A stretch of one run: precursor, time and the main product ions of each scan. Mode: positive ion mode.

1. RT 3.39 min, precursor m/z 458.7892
89.060[89%];90.063[24%];133.085[96%];144.079[31%];155.101[15%];166.089[30%];168.108[13%];177.111[100%];180.100[11%];188.106[13%];199.130[34%];210.113[17%];221.139[35%];232.131[12%];243.150[21%];397.244[13%];457.233[40%];458.795[12%]

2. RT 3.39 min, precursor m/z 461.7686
87.044[5%];89.060[80%];90.061[7%];113.060[4%];133.087[100%];144.079[25%];144.126[5%];155.100[20%];166.092[18%];177.110[28%];188.101[24%];210.119[20%];212.147[4%];221.145[9%];222.145[4%];230.153[6%];243.153[13%];276.152[6%]

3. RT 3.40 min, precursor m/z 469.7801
89.060[100%];133.086[73%];144.078[21%];166.091[20%];177.113[66%];188.103[73%];199.128[12%];210.120[29%];221.137[26%];232.127[19%];254.140[22%];428.769[10%];439.249[9%];450.273[21%];450.786[10%];458.792[37%];461.268[88%];461.773[68%]

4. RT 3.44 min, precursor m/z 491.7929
89.059[95%];133.087[100%];134.086[12%];144.079[33%];166.089[25%];177.113[44%];188.103[53%];210.116[77%];221.141[27%];232.131[34%];243.151[13%];254.142[47%];265.167[14%];276.157[15%];472.293[20%];480.803[28%];483.279[86%];483.775[42%]

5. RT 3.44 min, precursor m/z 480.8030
89.060[100%];90.066[13%];102.069[7%];124.081[8%];133.085[70%];144.077[12%];166.093[23%];177.113[49%];188.104[19%];199.124[22%];221.144[18%];232.129[13%];243.147[19%];265.167[10%];309.199[10%];353.218[7%];472.783[7%];479.248[24%]

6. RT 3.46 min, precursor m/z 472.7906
80.056[8%];89.060[93%];102.069[13%];124.080[7%];133.087[100%];146.093[11%];155.098[54%];168.106[7%];177.112[54%];199.121[12%];221.136[20%];257.143[7%];309.684[7%];356.838[8%];380.922[7%];415.197[7%];447.092[12%];471.199[7%]

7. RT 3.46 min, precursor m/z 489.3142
89.061[100%];90.070[13%];103.040[16%];133.086[56%];144.083[15%];155.094[13%];177.111[30%];191.084[13%];199.124[15%];210.119[41%];221.135[16%];232.142[15%];265.156[14%];353.214[12%];400.251[17%];432.092[12%];483.278[31%];483.787[12%]

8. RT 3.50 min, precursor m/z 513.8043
87.045[17%];89.061[100%];115.073[17%];133.087[100%];144.077[26%];166.092[22%];177.113[66%];188.106[24%];210.117[17%];221.141[33%];232.125[31%];243.153[19%];254.140[18%];265.166[20%];502.824[18%];505.291[70%];506.294[17%];513.799[41%]

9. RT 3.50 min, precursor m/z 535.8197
89.060[92%];117.041[12%];133.087[100%];166.089[25%];177.112[32%];188.106[15%];196.088[13%];210.114[17%];221.136[17%];232.129[23%];233.071[23%];342.197[14%];491.662[12%];524.825[19%];527.300[51%];527.802[32%];533.348[21%];535.818[41%]

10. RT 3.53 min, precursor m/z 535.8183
89.060[78%];131.070[18%];133.087[94%];144.079[51%];177.114[36%];188.104[36%];210.120[43%];221.138[30%];232.131[39%];254.141[26%];276.162[21%];516.314[40%];524.827[26%];525.329[32%];527.309[100%];527.807[45%];528.312[26%];535.816[66%]

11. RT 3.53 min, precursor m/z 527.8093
89.058[100%];102.065[18%];102.079[13%];124.082[14%];133.088[84%];144.077[27%];155.100[16%];166.095[36%];177.113[51%];188.103[55%];199.086[12%];199.130[37%];221.138[49%];232.131[12%];251.037[12%];254.145[22%];276.156[24%];525.325[13%]

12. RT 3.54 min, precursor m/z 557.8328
80.052[13%];89.060[100%];133.087[59%];144.078[14%];177.113[56%];188.108[13%];210.115[21%];221.140[11%];254.145[28%];276.156[19%];527.810[16%];546.842[49%];547.352[13%];549.317[41%];549.825[19%];550.334[27%];555.350[11%];557.836[55%]

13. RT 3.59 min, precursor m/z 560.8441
80.058[12%];89.060[100%];90.062[9%];95.051[6%];124.082[11%];133.086[80%];134.090[17%];146.090[8%];155.101[20%];177.112[78%];199.127[12%];221.139[37%];243.155[24%];265.171[10%];283.173[9%];327.190[6%];435.106[6%];557.832[8%]

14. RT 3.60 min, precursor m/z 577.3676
87.043[16%];89.059[66%];124.082[19%];133.085[100%];166.089[18%];177.112[35%];178.113[19%];223.153[18%];241.136[14%];254.146[23%];298.165[15%];423.226[14%];560.345[14%];568.856[24%];569.352[19%];571.335[58%];574.284[20%];577.366[18%]

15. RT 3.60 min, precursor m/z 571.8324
87.045[20%];89.060[100%];124.082[16%];131.068[13%];133.088[35%];144.077[20%];166.090[17%];177.113[28%];188.104[27%];199.123[17%];210.117[22%];221.142[37%];232.130[21%];269.037[12%];276.164[19%];568.857[19%];569.319[24%];569.363[18%]

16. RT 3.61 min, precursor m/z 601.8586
89.060[42%];133.087[53%];144.075[20%];177.112[30%];188.102[32%];199.130[12%];221.140[13%];243.149[10%];254.142[20%];265.162[11%];590.874[36%];591.374[23%];593.349[73%];593.844[23%];594.354[19%];599.388[27%];599.884[22%];601.857[100%]

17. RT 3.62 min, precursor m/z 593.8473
89.059[100%];131.072[12%];133.087[80%];146.095[10%];166.086[10%];177.113[23%];188.102[14%];210.113[15%];221.139[49%];232.134[21%];243.149[15%];265.168[14%];276.154[11%];287.184[10%];353.217[9%];590.809[11%];591.370[21%];593.850[12%]

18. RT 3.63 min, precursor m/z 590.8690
80.055[22%];87.043[24%];89.058[66%];117.090[18%];124.083[19%];133.088[100%];144.078[21%];177.113[77%];188.108[20%];221.140[36%];232.129[27%];254.144[15%];361.738[15%];441.270[15%];577.300[14%];582.352[15%];589.324[42%];590.870[53%]

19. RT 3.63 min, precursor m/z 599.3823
87.045[15%];89.059[100%];131.073[19%];133.087[100%];144.077[28%];166.090[32%];177.112[53%];210.116[15%];261.142[17%];276.163[26%];320.173[14%];413.139[15%];590.866[34%];591.873[17%];592.379[16%];593.348[61%];593.847[13%];599.389[44%]

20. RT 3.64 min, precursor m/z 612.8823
89.060[96%];124.080[22%];133.085[100%];166.091[21%];175.095[15%];177.112[19%];210.116[23%];221.144[25%];243.156[14%];254.142[30%];265.161[21%];276.160[17%];283.172[19%];298.173[21%];309.192[16%];609.847[20%];611.324[56%];612.885[15%]

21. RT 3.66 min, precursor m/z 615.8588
89.059[72%];124.082[10%];133.087[100%];166.093[10%];175.104[12%];177.113[47%];188.105[12%];210.123[20%];227.925[26%];246.923[19%];254.142[15%];265.166[18%];265.947[13%];267.943[12%];295.685[12%];540.010[20%];552.120[11%];612.876[11%]

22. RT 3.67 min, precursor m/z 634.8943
89.059[100%];133.087[98%];134.090[21%];155.097[13%];166.090[23%];175.098[18%];221.135[26%];222.159[13%];232.133[25%];252.136[16%];265.162[47%];298.163[16%];318.212[13%];327.195[14%];361.737[15%];557.360[14%];626.374[23%];633.340[53%]

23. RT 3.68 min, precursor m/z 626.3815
89.059[5%];102.068[4%];133.085[10%];155.100[4%];177.113[10%];185.949[3%];199.129[7%];245.938[4%];247.938[3%];287.947[4%];415.968[4%];476.998[3%];478.990[4%];541.012[14%];622.026[3%];623.031[100%];623.872[3%];624.034[38%]

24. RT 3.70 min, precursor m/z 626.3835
89.059[8%];133.085[12%];177.111[5%];210.917[4%];221.141[5%];243.150[5%];245.941[4%];246.919[5%];254.927[4%];287.946[6%];476.997[6%];478.995[4%];540.010[6%];541.006[10%];559.022[7%];622.031[6%];623.031[100%];624.035[36%]

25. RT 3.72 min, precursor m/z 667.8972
89.060[100%];117.083[14%];133.087[58%];144.080[36%];155.105[18%];166.086[27%];177.111[29%];178.119[24%];221.140[17%];239.152[19%];283.174[19%];415.264[14%];526.015[15%];656.906[37%];659.381[88%];665.419[38%];665.920[67%];667.899[74%]

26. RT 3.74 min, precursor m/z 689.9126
89.063[37%];124.084[41%];133.085[84%];177.112[62%];188.107[36%];207.133[17%];221.141[62%];252.163[20%];274.185[27%];296.194[19%];344.092[17%];593.880[20%];678.932[72%];681.414[26%];681.894[26%];687.437[24%];687.941[38%];689.911[100%]

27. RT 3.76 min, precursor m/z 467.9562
80.054[25%];89.060[100%];102.067[18%];124.079[33%];131.074[12%];133.085[73%];144.078[18%];145.105[11%];155.094[16%];177.114[59%];188.105[18%];215.127[74%];221.121[12%];221.143[11%];232.126[18%];265.171[16%];435.259[34%];453.267[15%]

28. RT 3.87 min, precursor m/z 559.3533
89.058[8%];133.086[4%];166.090[11%];197.115[10%];215.129[100%];216.133[13%];235.798[4%];250.801[5%];259.149[14%];303.180[7%];347.221[6%];391.231[5%];479.284[5%];523.317[14%];541.322[22%];542.329[8%];557.313[8%];557.647[7%]

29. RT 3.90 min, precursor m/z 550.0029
85.120[12%];87.042[14%];89.059[45%];102.069[14%];111.067[13%];124.083[24%];133.086[100%];144.073[12%];155.099[26%];168.108[17%];177.112[41%];212.131[13%];221.143[30%];234.151[14%];243.158[14%];344.204[10%];547.306[11%];548.292[13%]

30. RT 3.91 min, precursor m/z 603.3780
89.057[8%];133.087[11%];177.116[8%];180.102[5%];197.117[5%];199.130[9%];215.127[100%];216.132[13%];259.154[21%];301.156[7%];303.177[12%];347.202[8%];365.301[5%];567.337[17%];568.344[7%];585.347[12%];586.359[19%];603.378[13%]

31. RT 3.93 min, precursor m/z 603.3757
89.061[7%];133.085[14%];172.980[6%];177.112[8%];215.129[100%];241.148[9%];251.089[5%];259.158[25%];303.177[9%];304.186[7%];324.183[6%];391.236[14%];427.202[6%];443.066[6%];567.335[23%];585.345[18%];601.338[10%];601.669[8%]

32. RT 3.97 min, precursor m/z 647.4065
133.085[6%];166.090[6%];197.116[4%];215.128[100%];236.129[5%];259.156[22%];260.157[10%];303.182[21%];304.189[10%];347.205[9%];435.261[4%];607.329[4%];611.361[7%];629.365[9%];630.375[6%];643.999[5%];644.429[4%];647.400[20%]

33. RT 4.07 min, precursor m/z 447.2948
86.094[3%];145.103[4%];180.100[4%];193.102[5%];195.019[3%];223.110[3%];225.092[3%];255.206[4%];255.233[4%];273.047[4%];384.824[3%];396.270[4%];397.133[4%];428.311[18%];429.318[5%];430.331[8%];445.244[4%];447.293[100%]

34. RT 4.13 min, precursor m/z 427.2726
121.073[9%];133.088[9%];147.038[8%];203.175[7%];215.128[14%];235.177[7%];280.953[8%];301.023[9%];305.067[8%];305.135[16%];306.139[15%];359.659[7%];365.150[18%];366.172[12%];425.181[100%];425.229[8%];425.307[12%];427.271[45%]

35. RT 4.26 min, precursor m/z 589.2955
178.086[12%];211.126[21%];281.129[13%];299.141[87%];301.151[14%];318.156[21%];333.183[25%];334.188[19%];392.197[17%];406.209[28%];407.214[18%];413.062[12%];464.218[71%];465.228[15%];466.232[100%];467.243[42%];586.051[16%];589.302[85%]

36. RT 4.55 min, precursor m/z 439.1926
124.054[7%];134.103[7%];149.073[8%];201.127[9%];224.108[8%];239.974[10%];259.156[9%];269.104[7%];278.953[9%];309.176[9%];365.216[9%];379.173[16%];381.188[13%];399.147[8%];415.746[10%];420.242[8%];437.235[13%];439.197[100%]

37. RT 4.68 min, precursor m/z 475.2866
83.086[11%];102.058[7%];147.118[10%];155.086[9%];166.095[7%];173.100[8%];235.132[7%];251.238[7%];281.170[8%];334.935[8%];339.172[7%];386.858[8%];419.226[8%];429.285[16%];430.296[8%];433.147[11%];469.121[7%];475.288[100%]

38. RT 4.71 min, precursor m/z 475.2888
90.054[5%];133.082[5%];133.096[5%];137.134[6%];145.106[6%];241.176[5%];247.151[7%];280.164[7%];315.173[5%];319.097[4%];379.014[6%];413.164[5%];429.282[5%];461.311[4%];472.288[7%];472.345[6%];473.285[10%];475.289[100%]

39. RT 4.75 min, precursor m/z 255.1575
80.947[6%];83.087[4%];107.088[5%];109.006[4%];109.103[6%];131.037[3%];153.022[4%];177.130[5%];210.113[4%];237.156[5%];239.149[12%];249.064[5%];255.158[100%]

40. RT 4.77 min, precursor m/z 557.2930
144.085[9%];165.056[11%];173.082[14%];188.107[9%];190.111[10%];210.150[12%];215.131[10%];230.789[11%];257.110[9%];357.174[12%];365.147[10%];411.856[10%];516.247[10%];551.117[11%];551.221[9%];554.346[11%];555.234[20%];557.294[100%]

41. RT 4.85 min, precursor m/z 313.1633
95.084[8%];109.106[13%];119.086[8%];143.031[10%];146.071[6%];151.116[11%];155.145[6%];177.011[9%];187.121[5%];209.120[9%];226.046[9%];237.118[10%];256.130[7%];278.247[6%];311.175[12%];311.213[7%];313.167[100%]

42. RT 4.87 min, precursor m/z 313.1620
110.897[4%];123.045[5%];125.100[5%];129.072[6%];132.104[7%];159.994[4%];167.142[5%];177.123[6%];189.103[6%];209.129[4%];237.111[6%];238.122[4%];255.119[11%];255.166[8%];281.001[6%];285.751[4%];311.215[5%];313.162[100%]

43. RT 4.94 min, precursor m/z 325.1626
81.072[5%];123.118[9%];143.050[3%];147.081[3%];171.122[3%];181.161[3%];203.145[4%];205.123[5%];249.109[3%];250.999[3%];252.111[3%];263.149[3%];263.168[5%];264.149[4%];265.139[12%];315.997[3%];323.178[4%];325.164[100%]

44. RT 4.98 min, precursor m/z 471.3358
89.060[3%];133.085[3%];171.138[100%];172.143[9%];453.305[14%];454.308[4%];471.336[3%]

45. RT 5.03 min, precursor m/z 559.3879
89.060[5%];133.085[7%];171.138[100%];172.141[11%];177.113[3%];541.359[21%];542.361[4%];559.386[10%]

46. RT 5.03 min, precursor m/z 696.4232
171.139[2%];551.306[2%];696.423[100%]

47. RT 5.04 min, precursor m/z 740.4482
89.063[2%];171.139[4%];343.136[2%];595.329[2%];736.488[1%];740.448[100%]

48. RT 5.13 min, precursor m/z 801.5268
309.258[6%];355.262[3%];373.273[6%];374.276[3%];391.285[15%];392.287[5%];408.312[6%];411.251[100%];412.254[23%];413.266[97%];414.271[23%];415.271[3%];799.517[3%];801.531[7%]

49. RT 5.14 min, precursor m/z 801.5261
411.251[100%];412.254[26%];413.266[23%];414.270[5%];799.511[5%];801.526[3%]

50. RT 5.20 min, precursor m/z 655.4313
98.985[20%];147.115[13%];213.164[16%];266.173[11%];307.243[12%];311.237[13%];325.251[49%];326.258[17%];335.158[10%];343.134[54%];347.126[11%];353.227[14%];353.250[27%];357.149[10%];371.259[100%];389.267[64%];653.269[52%];655.429[28%]

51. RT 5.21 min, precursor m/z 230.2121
123.112[7%];184.201[7%];202.191[4%];202.214[22%];212.204[8%];212.238[6%];213.197[6%];223.104[11%];230.209[100%]

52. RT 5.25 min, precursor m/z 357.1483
129.070[5%];143.101[7%];145.101[6%];156.027[5%];187.085[5%];211.092[5%];256.087[5%];291.164[4%];313.185[5%];313.286[5%];314.219[6%];315.188[5%];321.239[5%];332.196[5%];333.181[5%];355.203[8%];355.258[9%];357.150[100%]

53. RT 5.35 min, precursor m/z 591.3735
130.063[8%];135.115[8%];155.069[7%];177.121[9%];301.153[12%];315.146[7%];321.226[7%];444.865[6%];456.255[6%];513.270[11%];525.305[8%];545.375[9%];547.240[6%];561.665[8%];587.311[6%];588.777[7%];589.374[10%];591.369[100%]

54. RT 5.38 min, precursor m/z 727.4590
100.889[5%];323.264[4%];335.207[4%];413.266[16%];414.278[5%];415.282[100%];416.284[27%];433.285[6%];434.293[7%];493.930[4%];664.297[4%];667.284[4%];683.341[4%];685.275[5%];693.499[6%];721.321[4%];724.333[11%];725.336[32%]

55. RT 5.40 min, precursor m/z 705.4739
135.116[7%];147.118[6%];159.118[7%];189.161[6%];221.153[6%];227.183[5%];247.171[10%];261.192[7%];337.252[20%];339.279[10%];355.264[57%];356.268[17%];357.279[100%];358.282[28%];373.274[40%];374.282[12%];375.289[5%];413.272[6%]

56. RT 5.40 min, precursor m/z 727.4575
305.237[8%];324.712[9%];357.138[6%];359.161[8%];361.176[6%];369.153[6%];403.279[6%];411.204[16%];413.269[100%];414.268[47%];415.213[8%];415.286[97%];416.290[17%];433.293[21%];665.306[8%];724.327[13%];724.423[11%];725.336[21%]

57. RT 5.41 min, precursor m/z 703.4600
171.140[10%];187.148[9%];213.164[6%];221.155[12%];229.163[8%];247.171[7%];337.252[29%];338.254[12%];339.275[6%];355.264[91%];356.267[19%];357.136[12%];357.280[95%];358.282[15%];373.274[100%];374.275[13%];375.283[7%];700.319[6%]

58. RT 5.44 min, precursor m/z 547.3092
91.050[3%];109.067[3%];118.087[3%];123.079[3%];145.102[5%];157.060[3%];171.141[5%];172.144[4%];227.199[5%];291.197[4%];322.196[3%];323.249[3%];351.214[3%];425.215[3%];461.260[5%];544.344[3%];544.375[4%];547.308[100%]

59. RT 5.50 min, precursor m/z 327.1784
91.054[6%];98.985[6%];105.028[9%];119.052[7%];131.087[20%];135.016[9%];135.118[7%];149.135[15%];159.013[15%];163.150[7%];171.010[18%];227.067[7%];267.207[7%];269.085[7%];279.138[10%];286.182[6%];292.299[7%];327.180[100%]

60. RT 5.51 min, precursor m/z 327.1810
84.045[9%];85.102[8%];91.054[11%];107.083[7%];118.073[8%];121.101[9%];171.009[7%];185.027[11%];186.226[7%];187.024[8%];195.047[15%];209.191[9%];245.005[9%];299.133[12%];299.170[9%];325.160[14%];325.219[9%];327.178[100%]

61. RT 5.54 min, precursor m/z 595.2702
149.094[6%];161.095[7%];171.017[6%];179.114[7%];190.121[7%];196.122[7%];333.725[8%];352.210[7%];355.188[8%];357.195[9%];411.246[9%];415.213[23%];455.266[7%];475.239[19%];535.243[19%];536.261[6%];537.311[10%];595.277[100%]

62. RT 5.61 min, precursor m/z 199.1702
85.103[5%];95.086[3%];102.089[2%];146.016[3%];156.974[2%];158.959[3%];163.146[2%];199.171[100%]

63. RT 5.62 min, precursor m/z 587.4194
89.059[4%];133.085[4%];199.170[100%];200.173[12%];569.390[16%];570.393[5%];587.419[15%]

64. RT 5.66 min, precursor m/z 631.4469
89.059[4%];133.087[6%];177.112[3%];199.170[100%];200.173[12%];463.255[3%];613.413[10%];614.425[3%];631.443[16%]

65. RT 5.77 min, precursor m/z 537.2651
135.115[7%];157.097[8%];165.104[8%];182.082[7%];199.125[8%];205.133[7%];251.083[7%];281.155[9%];309.036[7%];341.708[8%];417.226[17%];418.236[11%];418.321[7%];456.342[7%];477.253[13%];534.363[13%];535.258[9%];537.269[100%]

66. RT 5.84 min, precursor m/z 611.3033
171.136[7%];188.107[7%];203.141[8%];208.060[8%];242.284[8%];431.236[17%];489.279[9%];490.261[7%];491.257[10%];547.295[7%];549.303[11%];550.297[11%];551.282[18%];588.341[7%];608.303[13%];609.190[7%];609.318[27%];611.309[100%]

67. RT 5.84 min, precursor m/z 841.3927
117.070[16%];171.137[32%];177.094[16%];371.171[17%];481.256[14%];617.367[20%];661.336[23%];721.347[15%];779.376[15%];780.385[17%];837.399[29%];838.386[29%];838.505[17%];838.540[15%];839.033[15%];839.406[68%];839.553[20%];841.386[100%]

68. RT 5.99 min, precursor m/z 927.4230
170.105[12%];183.118[10%];197.128[23%];627.313[13%];745.377[13%];807.423[11%];827.578[9%];865.414[11%];866.437[13%];867.401[15%];867.456[11%];868.404[10%];924.014[9%];924.454[9%];925.367[11%];925.427[42%];925.473[42%];927.426[100%]

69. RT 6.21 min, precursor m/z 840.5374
133.087[2%];227.201[4%];228.204[3%];229.208[2%];639.360[3%];836.587[2%];837.507[7%];837.575[1%];838.008[6%];838.505[4%];839.006[1%];840.537[100%]

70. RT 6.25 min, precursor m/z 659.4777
89.060[5%];133.087[5%];177.112[3%];227.201[100%];228.205[15%];463.253[2%];641.448[10%];642.449[3%];659.476[16%]

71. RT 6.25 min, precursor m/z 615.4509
89.060[6%];133.086[5%];177.112[3%];227.201[100%];228.205[17%];597.421[12%];598.425[4%];615.451[12%]

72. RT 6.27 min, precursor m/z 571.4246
89.060[4%];133.087[4%];177.112[2%];227.201[100%];228.204[16%];553.395[14%];554.396[4%];571.424[8%]

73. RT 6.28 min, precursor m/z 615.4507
89.060[5%];133.086[5%];227.201[100%];228.205[16%];597.421[12%];598.424[4%];615.452[14%]

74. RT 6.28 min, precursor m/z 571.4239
89.060[4%];133.086[4%];227.201[100%];228.205[15%];553.395[15%];554.399[4%];571.425[8%]

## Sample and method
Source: Homo sapiens
Instrument: maXis impact HD
Method: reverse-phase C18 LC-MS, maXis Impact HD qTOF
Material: stool (fecal swab)
Extract: 90% ethanol-water
Data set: American Gut Phase 1 - Metabolomics
